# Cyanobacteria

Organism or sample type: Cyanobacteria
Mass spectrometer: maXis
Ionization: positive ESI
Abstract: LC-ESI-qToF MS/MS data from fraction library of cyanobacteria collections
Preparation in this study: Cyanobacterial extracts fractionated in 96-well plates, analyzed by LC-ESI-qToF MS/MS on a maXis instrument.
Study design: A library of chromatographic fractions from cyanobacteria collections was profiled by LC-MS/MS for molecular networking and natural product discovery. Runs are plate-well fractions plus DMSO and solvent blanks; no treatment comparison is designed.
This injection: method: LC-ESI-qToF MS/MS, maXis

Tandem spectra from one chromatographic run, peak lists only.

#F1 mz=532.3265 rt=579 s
        M/Z  I(rel) [%]
=======================
    133.091          58
    156.151          25
    188.105          40
    210.117          45
    221.141          25
    298.173          28
    395.230          30
    395.731          49
    396.227          30
    462.522          30
    521.373         100
    521.867          76
    522.371          34
    526.188          27
    529.350          36
    529.407          25
    529.883          92
    530.379          66

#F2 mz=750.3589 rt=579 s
        M/Z  I(rel) [%]
=======================
    313.285           4
    314.297           2
    325.269           2
    487.136           2
    654.330           5
    658.885           3
    674.016           2
    693.340           7
    695.340           3
    708.273           2
    709.227           4
    709.379         100
    710.382          43
    711.378          52
    712.382          24
    713.389           6
    746.484           2
    748.494           5

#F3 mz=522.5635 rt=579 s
        M/Z  I(rel) [%]
=======================
    141.084          51
    142.941          44
    144.078          66
    149.019          47
    173.898          45
    184.890          88
    188.102         100
    210.114          45
    222.156          51
    270.320          68
    279.192          49
    289.183          51
    305.962          52
    323.140          54
    395.722          47
    396.186          54
    413.300          52
    437.218          54

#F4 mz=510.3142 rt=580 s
        M/Z  I(rel) [%]
=======================
    135.120          37
    144.079          35
    155.113          32
    177.114          65
    179.125          31
    187.026          33
    188.105          34
    208.128          33
    221.135          37
    243.145          41
    265.166          35
    294.224          34
    330.240          32
    337.265          36
    365.215          32
    499.858          48
    507.440          54
    508.582         100

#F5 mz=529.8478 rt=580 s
        M/Z  I(rel) [%]
=======================
    133.088          25
    166.095          26
    177.113          55
    221.136          27
    229.082          32
    292.223          26
    336.263          29
    366.163          27
    371.710          26
    377.218          32
    395.225          75
    491.895          25
    504.256          32
    521.363         100
    521.869          91
    522.384          58
    524.426          33
    527.384          46

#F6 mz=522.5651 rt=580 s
        M/Z  I(rel) [%]
=======================
    101.043          65
    118.915          56
    141.088          61
    177.125          54
    188.099          63
    210.088          59
    227.146          61
    270.114          59
    359.261          59
    372.224          59
    379.176          58
    422.238          56
    446.345          59
    455.282          66
    469.201          69
    519.829          58
    520.426          81
    520.581         100

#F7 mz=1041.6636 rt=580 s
        M/Z  I(rel) [%]
=======================
    214.163          75
    235.085          69
    249.149          82
    271.143          67
    294.945          85
    362.927         100
    363.927          69
    443.243          72
    570.365          80
    603.428          77
    642.451          72
    645.244          82
    667.448          72
    725.360          72
    844.446          69
   1039.705          95
   1039.759          75
   1040.028          69

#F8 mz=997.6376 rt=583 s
        M/Z  I(rel) [%]
=======================
    158.968          64
    190.930          66
    226.952          84
    373.190          60
    430.912          63
    461.655          60
    466.224          63
    611.140          79
    655.351          63
    725.411          64
    819.435          67
    937.300          61
    953.375          76
    964.481          86
    993.741         100
    994.421          61
    995.111          70
    995.639          90

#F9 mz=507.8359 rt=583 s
        M/Z  I(rel) [%]
=======================
    133.090          18
    166.093          14
    188.101          15
    211.256          16
    232.136          19
    373.712          18
    377.204          24
    380.775          15
    424.315          14
    451.516          15
    485.815          14
    499.351         100
    499.420          15
    499.859          38
    500.348          24
    505.295          17
    505.369          23
    506.311          15

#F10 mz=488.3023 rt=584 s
        M/Z  I(rel) [%]
=======================
    135.002          27
    166.093          31
    195.103          31
    221.143          30
    276.158          35
    298.169          35
    320.687          29
    351.204         100
    351.700          28
    352.208          27
    362.710          28
    433.444          40
    463.251          29
    477.344          79
    478.338          29
    481.272          29
    485.858          52
    485.916          30

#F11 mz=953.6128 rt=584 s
        M/Z  I(rel) [%]
=======================
    232.939          68
    240.151          68
    247.137          67
    294.945          67
    330.245          73
    411.358          67
    437.194          82
    443.265          70
    611.365          68
    623.387          74
    626.347          73
    630.993          80
    688.238          73
    689.523          79
    814.466          92
    882.359          67
    905.446         100
    950.726          68

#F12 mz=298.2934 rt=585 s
        M/Z  I(rel) [%]
=======================
     60.005          34
     97.062          34
    126.076          36
    139.014          39
    143.077          40
    159.974          45
    184.893         100
    223.219          35
    229.149          35
    229.215          36
    252.881          53
    257.250          70
    258.241          36
    273.146          53
    295.321          42

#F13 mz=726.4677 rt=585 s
        M/Z  I(rel) [%]
=======================
    187.151          10
    252.875          22
    271.104          11
    285.089          11
    299.319          12
    319.160          17
    329.249          11
    422.313          12
    467.290          10
    472.835          11
    507.453          11
    529.348          11
    550.487          31
    635.503          17
    687.484          13
    693.500          13
    723.477          21
    724.508         100

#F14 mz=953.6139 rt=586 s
        M/Z  I(rel) [%]
=======================
    113.060          70
    159.097          70
    200.962          67
    221.143          76
    290.016          79
    391.273          77
    469.279          68
    552.293          86
    615.076          82
    621.256          68
    845.396          74
    875.242          68
    884.445          70
    906.642          77
    933.895          80
    949.718         100
    950.580          77
    950.728          94

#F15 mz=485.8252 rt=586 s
        M/Z  I(rel) [%]
=======================
    133.088          32
    141.159          26
    166.088          26
    178.987          27
    210.116          27
    221.228          26
    254.138          25
    314.247          24
    351.195          51
    351.709          25
    416.662          33
    428.506          24
    441.339          25
    477.342          55
    477.836         100
    481.058          25
    481.264          38
    483.330          24

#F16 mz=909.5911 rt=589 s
        M/Z  I(rel) [%]
=======================
    158.966         100
    177.109          48
    226.952          77
    252.877          48
    327.199          59
    345.021          53
    362.936          60
    430.917          46
    432.946          49
    437.231          48
    451.355          53
    566.885          66
    571.284          58
    762.362          54
    770.843          71
    894.179          54
    905.690          83
    906.690          58

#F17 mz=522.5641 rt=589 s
        M/Z  I(rel) [%]
=======================
    205.039          68
    250.162          68
    254.144          72
    270.315         100
    363.366          56
    366.171          67
    393.319          63
    394.235          64
    432.354          59
    482.749          56
    487.346          58
    488.339          63
    495.721          59
    510.785          81
    519.308          87
    519.847          72
    520.380          64
    520.420          81

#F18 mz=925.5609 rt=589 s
        M/Z  I(rel) [%]
=======================
    226.950          24
    227.954           8
    228.962           8
    242.925           8
    244.920          10
    291.169           8
    310.890           9
    319.174          10
    368.249           8
    498.912           8
    499.232          10
    515.893           9
    655.446           8
    821.478           8
    922.010         100
    923.015          21
    923.493           8
    924.018          15

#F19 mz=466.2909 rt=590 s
        M/Z  I(rel) [%]
=======================
    113.999          89
    144.080          89
    156.987          94
    171.117          87
    219.129          83
    242.276          85
    271.113          94
    278.188          85
    349.665         100
    358.149          87
    380.397          83
    417.760          85
    426.157          87
    463.282         100
    463.338          85
    463.781          87
    464.367          89
    464.455          91

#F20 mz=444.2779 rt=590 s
        M/Z  I(rel) [%]
=======================
    145.097          62
    155.101          70
    159.117          59
    162.910          64
    211.119          53
    219.182          63
    226.952         100
    231.141          56
    242.925          66
    304.682          67
    306.892          52
    314.103          56
    318.211          70
    332.258          52
    397.347          66
    412.258          64
    417.756          66
    425.385          55

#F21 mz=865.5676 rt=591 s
        M/Z  I(rel) [%]
=======================
    168.960          54
    177.120          62
    226.956          96
    275.166          56
    282.986          53
    311.930          55
    459.056         100
    613.251          55
    696.496          54
    730.807          62
    733.435          55
    795.534          64
    800.083          59
    853.692          63
    862.666          97
    863.202          57
    863.467          72
    863.662          55

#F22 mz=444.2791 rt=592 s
        M/Z  I(rel) [%]
=======================
    158.969          97
    176.155          87
    205.772          69
    226.947          70
    230.159          64
    235.137         100
    260.253          63
    270.233          76
    280.877          67
    291.292          63
    305.343          63
    306.896          73
    357.144          78
    403.141          64
    429.154          75
    437.256          70
    441.308          81
    441.340          61

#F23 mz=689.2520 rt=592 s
        M/Z  I(rel) [%]
=======================
    501.224          17
    523.204          18
    543.274          19
    545.294          17
    579.298          41
    588.263          19
    589.271          20
    597.242          18
    598.253          48
    601.277          73
    602.277         100
    603.291          28
    605.298          18
    629.278          24
    630.277          22
    657.272          27
    673.473          18
    687.296          22

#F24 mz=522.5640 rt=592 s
        M/Z  I(rel) [%]
=======================
    161.134          54
    170.124          76
    184.894          82
    197.157          48
    199.148          49
    250.159          53
    270.318          51
    271.314          51
    320.876          48
    397.030          51
    446.308          55
    450.751          53
    482.329          60
    486.763          52
    488.331          83
    489.339         100
    520.336          49
    520.398          49

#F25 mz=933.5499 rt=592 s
        M/Z  I(rel) [%]
=======================
    148.956           8
    194.053           9
    226.953          15
    237.018           8
    270.976           9
    302.225           9
    362.931           8
    401.943           8
    457.311          10
    492.872           8
    498.890           8
    660.802           9
    771.185           9
    788.017           9
    865.623         100
    866.629          33
    867.624          12
    868.618           9

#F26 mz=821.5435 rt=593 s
        M/Z  I(rel) [%]
=======================
    104.109          79
    111.122          75
    256.080          70
    277.147          70
    279.092         100
    368.166          72
    456.142          72
    500.225          87
    509.252          79
    566.902          80
    627.353          70
    686.609          79
    700.941          72
    717.024          93
    745.227          74
    765.961          90
    774.195          74
    818.461          74

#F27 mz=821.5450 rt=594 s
        M/Z  I(rel) [%]
=======================
    227.213          59
    411.325          43
    435.310          42
    517.364          44
    531.327          44
    543.428          43
    572.207          43
    577.298          56
    602.246          47
    604.402          44
    685.467          47
    718.341          43
    744.086          44
    817.631          69
    818.610         100
    818.669          54
    819.107          60
    819.648          46

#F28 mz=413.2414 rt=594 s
        M/Z  I(rel) [%]
=======================
    109.063          19
    215.104          36
    216.169          18
    255.002          22
    260.889          18
    270.776          18
    278.029          20
    299.263          22
    312.183          18
    323.298          22
    354.876          18
    380.735          18
    383.923          18
    388.295          18
    394.251          24
    410.470         100
    411.305          29
    411.474          32

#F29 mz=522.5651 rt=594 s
        M/Z  I(rel) [%]
=======================
    184.893         100
    188.111          48
    247.137          35
    266.285          44
    270.315          35
    271.320          39
    307.102          37
    320.872          41
    385.197          46
    413.255          65
    485.319          45
    488.323          70
    488.353          62
    488.835          57
    500.251          42
    519.839          48
    520.365          76
    520.497          36

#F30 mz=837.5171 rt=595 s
        M/Z  I(rel) [%]
=======================
    158.965          27
    201.057          29
    218.114          32
    226.954         100
    233.140          30
    245.095          26
    467.350          27
    497.322          27
    520.306          29
    523.694          33
    607.376          27
    634.880          65
    634.938          29
    765.503          27
    787.458          27
    787.872          32
    833.593          35
    835.565          27

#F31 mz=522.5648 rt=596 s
        M/Z  I(rel) [%]
=======================
    126.042          48
    172.081          53
    186.887          48
    254.878          46
    264.075          58
    269.318          48
    276.710          52
    313.190          46
    401.735          51
    412.905          50
    456.864          52
    459.254          59
    483.270          46
    488.328         100
    490.665          47
    519.321          81
    519.404          75
    520.413          95

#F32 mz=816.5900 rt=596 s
        M/Z  I(rel) [%]
=======================
    132.102          69
    226.953         100
    261.176         100
    288.922          84
    292.135          74
    351.085          74
    429.236          75
    500.919          71
    606.831          80
    614.509          72
    630.737          74
    639.530          71
    681.477          71
    714.367          71
    728.350          79
    749.498         100
    814.599          72
    815.062          84

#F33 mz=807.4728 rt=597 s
        M/Z  I(rel) [%]
=======================
    210.085          14
    239.243          19
    301.143          14
    357.829          14
    413.266         100
    414.268          69
    415.158          18
    415.274          17
    497.312          45
    533.265          14
    611.373          14
    639.363          22
    639.410          24
    681.420          23
    721.443          20
    761.481          47
    790.520          14
    805.503          14

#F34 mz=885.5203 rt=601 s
        M/Z  I(rel) [%]
=======================
    158.962           4
    226.954           5
    301.142           4
    362.925           7
    413.268          38
    414.269          19
    429.244           3
    493.398           3
    494.566          21
    495.301         100
    495.572           8
    496.305          43
    497.310          10
    497.567           3
    498.896           4
    882.594           5
    883.508           3
    883.585           4

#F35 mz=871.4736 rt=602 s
        M/Z  I(rel) [%]
=======================
    301.143           9
    349.792           3
    413.177           5
    413.267         100
    414.273          31
    415.270           5
    477.328           4
    479.270           5
    480.556           8
    481.262          18
    481.557           5
    482.250           7
    583.265           4
    767.384           7
    769.366           4
    803.566           4
    867.624           4
    869.462           7

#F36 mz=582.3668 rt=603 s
        M/Z  I(rel) [%]
=======================
    173.166          42
    226.951          34
    301.218          47
    301.716          48
    356.234          39
    368.295          34
    413.262         100
    419.319          35
    427.164          34
    451.236          37
    455.546          36
    520.569          34
    526.827          45
    564.460          38
    571.940          34
    579.370          37
    580.414          43
    580.708          49

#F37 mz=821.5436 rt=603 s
        M/Z  I(rel) [%]
=======================
    149.022           4
    158.964           4
    218.113           4
    226.957           5
    294.941           6
    298.860           4
    301.142           8
    308.254           5
    362.934           5
    413.265          10
    414.271           4
    429.241         100
    430.244          26
    431.243          11
    432.242           5
    622.278           4
    644.527           5
    818.633           5

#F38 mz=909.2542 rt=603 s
        M/Z  I(rel) [%]
=======================
    172.115          93
    173.120          11
    226.952          20
    413.268          12
    414.258          12
    430.907          11
    439.132          24
    441.131          17
    485.121         100
    486.122          40
    487.115          79
    488.114          21
    489.113          16
    517.415          10
    522.596          44
    523.601          16
    566.885          10
    772.857          10

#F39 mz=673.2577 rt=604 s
        M/Z  I(rel) [%]
=======================
    116.051          21
    425.233          21
    509.193          71
    510.199          43
    511.208          24
    527.205          87
    528.209          36
    542.228          88
    543.233          27
    599.266          32
    613.262          21
    629.258          23
    641.230          31
    641.271          57
    642.279         100
    643.287          51
    669.965          28
    671.408          23

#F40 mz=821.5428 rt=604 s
        M/Z  I(rel) [%]
=======================
    184.073           3
    226.953           7
    294.937           4
    395.892           3
    413.267           9
    414.270           4
    419.250           4
    429.239         100
    430.241          23
    430.921           5
    431.240          18
    431.342          10
    432.351           5
    433.344           7
    493.777           3
    503.376           4
    541.282           3
    592.362           3

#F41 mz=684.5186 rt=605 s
        M/Z  I(rel) [%]
=======================
    127.077          12
    133.064          20
    158.967          33
    160.967          14
    226.952         100
    273.063          12
    280.267          11
    281.187          11
    291.159          12
    293.128          11
    386.340          11
    398.864          12
    413.260          18
    507.470          12
    613.867          12
    614.370          12
    667.544          20
    682.492          19

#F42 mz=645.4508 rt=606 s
        M/Z  I(rel) [%]
=======================
    158.966          76
    163.141          66
    210.120          72
    267.276          73
    273.142          63
    317.205          64
    371.249          70
    392.715          70
    407.298          73
    431.519          66
    467.952          64
    508.116          66
    518.255          66
    565.637          72
    631.121          88
    634.501          75
    641.456         100
    642.419         100

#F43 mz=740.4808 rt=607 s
        M/Z  I(rel) [%]
=======================
    232.909          11
    274.166          11
    353.299          13
    413.268          27
    414.291          13
    415.260          14
    424.372          11
    435.318          15
    523.675          13
    559.293          13
    564.495         100
    565.494          43
    566.501          19
    574.404          14
    604.881          11
    641.489          14
    673.300          16
    722.523          14

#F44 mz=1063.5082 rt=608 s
        M/Z  I(rel) [%]
=======================
    226.954          16
    261.198           9
    362.936           8
    388.867           9
    413.263           9
    439.014          10
    590.363           9
    620.339          10
    637.181           9
    642.276          22
    659.274           9
    673.298         100
    674.305          58
    675.303          23
    832.638          10
    895.072          10
    906.786          10
   1000.396          10

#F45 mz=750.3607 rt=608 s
        M/Z  I(rel) [%]
=======================
    301.139           4
    413.268          12
    414.269           4
    472.294           3
    487.183           3
    530.108           2
    632.443           2
    652.032           2
    672.699           2
    693.351           5
    694.348           4
    695.338           4
    696.336           6
    709.382         100
    710.385          38
    711.380          45
    712.379          22
    713.387           3

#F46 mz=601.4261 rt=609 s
        M/Z  I(rel) [%]
=======================
    137.140          82
    214.161         100
    226.952          73
    231.175          68
    325.240          77
    327.192          74
    329.200          77
    349.160          73
    413.274          68
    421.164          74
    449.733          87
    464.228          71
    465.721          69
    490.460          76
    530.346          69
    581.390          77
    599.407          76
    599.453          77

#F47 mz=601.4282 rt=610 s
        M/Z  I(rel) [%]
=======================
    132.991          87
    158.965          84
    182.817          74
    225.174          70
    226.957          77
    228.959          73
    259.207          71
    263.128          69
    285.253          69
    361.891          71
    362.929          80
    409.273          71
    430.928         100
    480.346          84
    482.823          71
    507.107          74
    598.402          77
    599.470          70

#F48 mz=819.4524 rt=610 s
        M/Z  I(rel) [%]
=======================
    173.127          12
    176.120          12
    203.179          11
    301.151          13
    399.281          11
    413.263          16
    425.499          11
    426.498          13
    429.240         100
    430.247          58
    430.909          14
    431.236          32
    431.351          13
    432.238          16
    517.270          24
    543.296          28
    815.546          16
    816.633          13

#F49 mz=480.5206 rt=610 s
        M/Z  I(rel) [%]
=======================
    135.125          10
    158.969           8
    171.005           7
    172.120          11
    177.199           8
    218.002          11
    303.125           9
    312.025           7
    319.259          10
    413.184           8
    413.268         100
    414.267          23
    415.266           8
    431.271           9
    477.328           7
    477.363           7
    477.515           8
    478.420          10

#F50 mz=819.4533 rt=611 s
        M/Z  I(rel) [%]
=======================
    171.005           9
    184.079          18
    226.954          18
    293.187           9
    360.069          12
    362.939          12
    363.935           9
    390.199           9
    413.263          12
    414.270          21
    429.241         100
    430.242          51
    431.358          17
    460.240           9
    814.829          10
    815.560          12
    817.536          16
    817.603          10

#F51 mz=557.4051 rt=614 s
        M/Z  I(rel) [%]
=======================
     67.055          68
    161.134          67
    206.947          68
    226.948          60
    255.107          60
    262.154          65
    284.289          68
    288.926          83
    414.261          78
    441.256          67
    448.261          68
    495.801          74
    524.350          61
    527.682          69
    546.337          71
    549.939          64
    553.913          63
    554.395         100

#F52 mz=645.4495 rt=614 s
        M/Z  I(rel) [%]
=======================
    191.103          52
    207.159          48
    226.950          74
    242.897          48
    294.938          43
    314.269          44
    340.346          44
    372.156          44
    413.260         100
    414.824          44
    442.901          43
    498.890          44
    560.358          42
    562.121          47
    611.432          82
    611.926          41
    643.454          84
    643.547          49

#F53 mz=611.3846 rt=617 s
        M/Z  I(rel) [%]
=======================
    118.006          49
    211.114          58
    216.922          48
    218.096          54
    223.133          51
    226.955          70
    270.207          49
    283.321          52
    289.864          69
    327.322          60
    330.241          49
    576.380          69
    576.886          82
    577.294         100
    593.240          48
    607.553          54
    608.940          67
    609.498          52

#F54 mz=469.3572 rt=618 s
        M/Z  I(rel) [%]
=======================
     96.029          12
    215.260           9
    226.956           9
    270.313          10
    290.104          12
    311.126           9
    334.137          10
    361.226          10
    413.252          14
    424.430          14
    427.284           9
    454.384          11
    466.322          20
    466.536         100
    466.810          27
    467.302          12
    467.537          69
    467.815          10

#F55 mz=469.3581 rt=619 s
        M/Z  I(rel) [%]
=======================
    156.034          21
    223.874          20
    266.968          28
    281.902          21
    316.198          23
    337.360          21
    391.407          26
    403.152          30
    427.288          23
    443.860          29
    452.764          21
    466.313          25
    466.535          87
    466.822          54
    467.260          22
    467.299          25
    467.538         100
    467.798          22

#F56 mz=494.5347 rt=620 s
        M/Z  I(rel) [%]
=======================
    158.969          42
    220.930          36
    226.955          35
    242.286         100
    270.310          36
    294.952          38
    299.349          40
    380.157          41
    385.343          40
    413.095          33
    413.261          59
    413.411          33
    417.890          32
    426.207          39
    434.236          33
    455.300          32
    455.360          38
    475.300          33

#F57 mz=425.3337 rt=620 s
        M/Z  I(rel) [%]
=======================
     70.932          87
    184.125          87
    195.036          83
    220.942         100
    281.237          67
    288.914          87
    325.111          67
    351.144          83
    359.231          83
    384.188          91
    386.998          76
    387.338          89
    387.718          70
    399.365          72
    411.358          67
    422.787          94
    423.323          65
    423.409          76

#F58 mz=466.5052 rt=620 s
        M/Z  I(rel) [%]
=======================
    121.063          70
    165.125          72
    175.109          95
    197.957          63
    214.251          65
    226.951          63
    241.776          88
    289.267          75
    295.184          67
    380.385          68
    389.295          74
    408.135          79
    410.337          72
    428.914          68
    430.296         100
    463.310          63
    464.373         100

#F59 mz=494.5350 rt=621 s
        M/Z  I(rel) [%]
=======================
     77.930          44
    158.958          48
    226.218          49
    226.955         100
    242.290          44
    244.090          46
    270.309          47
    288.916          48
    362.932          99
    375.207          57
    386.798          46
    413.270          61
    414.268          69
    427.291          49
    430.255          48
    454.248          52
    473.402          49
    492.753          46

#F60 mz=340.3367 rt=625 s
        M/Z  I(rel) [%]
=======================
    111.082          27
    128.111          41
    151.146          29
    153.127          25
    156.141          29
    179.110          23
    210.862          26
    240.080          25
    251.237          23
    273.145          27
    281.214          25
    281.779          23
    296.697          25
    301.081          23
    321.321          52
    325.237          30
    338.344         100
    338.803          23

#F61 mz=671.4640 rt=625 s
        M/Z  I(rel) [%]
=======================
    142.086          48
    172.118          58
    226.956          81
    228.962          57
    280.164          50
    283.263          54
    455.360          56
    498.313          53
    563.222          50
    606.459          64
    606.793          48
    636.866          52
    668.422          48
    668.621          48
    669.460         100
    669.601          49
    669.786          52
    669.961          94

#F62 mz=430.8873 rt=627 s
        M/Z  I(rel) [%]
=======================
     90.980          10
    135.048          10
    135.119           7
    158.962           8
    163.154          11
    226.952         100
    240.234           8
    279.056           8
    294.938           8
    317.803           8
    340.306           8
    373.312           7
    391.277           7
    397.744          12
    400.285           8
    428.729           7
    429.333           8
    429.377           9

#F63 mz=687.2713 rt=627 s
        M/Z  I(rel) [%]
=======================
    435.278          28
    449.864          26
    509.204          37
    512.508          34
    527.204          85
    528.204          64
    541.214          28
    560.274          32
    591.216          26
    600.258          44
    621.389          26
    642.285         100
    643.284          91
    656.301          32
    657.317          33
    683.420          29
    683.479          35
    685.433          37

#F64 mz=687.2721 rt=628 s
        M/Z  I(rel) [%]
=======================
    226.950          20
    509.197          30
    510.196          28
    511.204          19
    527.204         100
    528.205          30
    537.228          34
    538.221          20
    541.221          36
    542.229          69
    543.231          52
    599.260          23
    619.275          22
    642.280          79
    643.285          48
    644.291          25
    683.430          36
    685.511          29

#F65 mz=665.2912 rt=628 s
        M/Z  I(rel) [%]
=======================
    226.950          34
    459.214          18
    473.240          19
    503.254          18
    504.244          17
    521.268          17
    531.245          22
    549.287          32
    559.270         100
    560.278          73
    561.271          20
    577.282          18
    587.264          35
    588.279          28
    604.295          18
    619.291          33
    633.312          23
    663.452          21

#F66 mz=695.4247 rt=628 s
        M/Z  I(rel) [%]
=======================
    141.122          45
    216.924          60
    226.947          87
    297.716          60
    330.097          46
    343.231          45
    352.895          55
    422.886         100
    467.351          57
    498.251          47
    557.273          51
    559.379          52
    606.470          56
    628.915          47
    691.792          56
    692.474          79
    693.453          48
    693.526          87

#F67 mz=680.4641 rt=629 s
        M/Z  I(rel) [%]
=======================
    191.104          26
    306.241          25
    333.290          32
    404.905          27
    433.155          35
    437.283          25
    443.874          28
    463.307          26
    468.384          27
    473.927          33
    502.164          25
    582.403          25
    661.453          30
    663.444          26
    677.495         100
    678.441          52
    678.496          56
    678.935          28

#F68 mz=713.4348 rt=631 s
        M/Z  I(rel) [%]
=======================
    214.161          19
    226.952          27
    296.865          14
    297.187          17
    310.918          14
    312.021          15
    318.122          14
    353.296          14
    371.167          15
    388.820          14
    391.237          13
    440.871          16
    485.272         100
    486.275          24
    646.585          14
    684.956          16
    695.420          15
    711.542          22

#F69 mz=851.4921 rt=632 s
        M/Z  I(rel) [%]
=======================
    158.964          34
    184.079          34
    226.954          94
    246.168          35
    301.080          37
    308.893          37
    312.841          36
    427.192          71
    472.197          49
    536.782          41
    537.291          55
    609.325         100
    610.330          44
    637.363          41
    665.389          34
    713.480          34
    849.443          42
    849.668          37

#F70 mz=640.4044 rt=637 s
        M/Z  I(rel) [%]
=======================
    146.116          81
    226.956          88
    228.957          72
    242.922          72
    268.185         100
    269.144          88
    279.977          78
    283.270          76
    285.122          72
    383.229          84
    407.227          72
    425.311          78
    442.239          78
    447.911          78
    452.307          95
    472.908          91
    509.773          93
    542.635          86

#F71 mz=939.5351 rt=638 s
        M/Z  I(rel) [%]
=======================
    158.963         100
    226.954          97
    315.268          66
    336.929          97
    345.011          64
    361.226          62
    407.367          60
    428.915          63
    462.874          85
    522.591          84
    523.138          62
    566.893          59
    575.106          60
    634.876          68
    662.282          60
    664.784          71
    771.456          90
    937.588          71

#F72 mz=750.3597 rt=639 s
        M/Z  I(rel) [%]
=======================
    109.102           5
    226.953           7
    364.806           5
    388.856           5
    602.037           6
    655.313           7
    693.356           9
    709.379         100
    710.381          45
    711.383          60
    712.382          26
    713.394           6
    746.404           7
    746.491           6
    746.856           8
    747.430           5
    747.493           5
    747.836           6

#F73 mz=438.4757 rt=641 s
        M/Z  I(rel) [%]
=======================
    125.933          37
    139.914          34
    158.967          43
    185.893          31
    196.978          30
    214.260         100
    243.282          37
    277.171          71
    306.897          33
    316.230          32
    340.354          41
    372.037          34
    373.160          84
    404.433          39
    415.312          32
    421.295          46
    435.348          35
    436.281          32

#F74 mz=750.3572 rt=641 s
        M/Z  I(rel) [%]
=======================
    158.969           6
    226.952          11
    362.931           7
    433.325           7
    489.166           7
    653.325           6
    693.333           8
    696.349           7
    709.379         100
    710.387          56
    711.380          50
    712.386          19
    713.386           7
    713.901           8
    746.488          19
    746.845           9
    747.500           9
    748.513           7
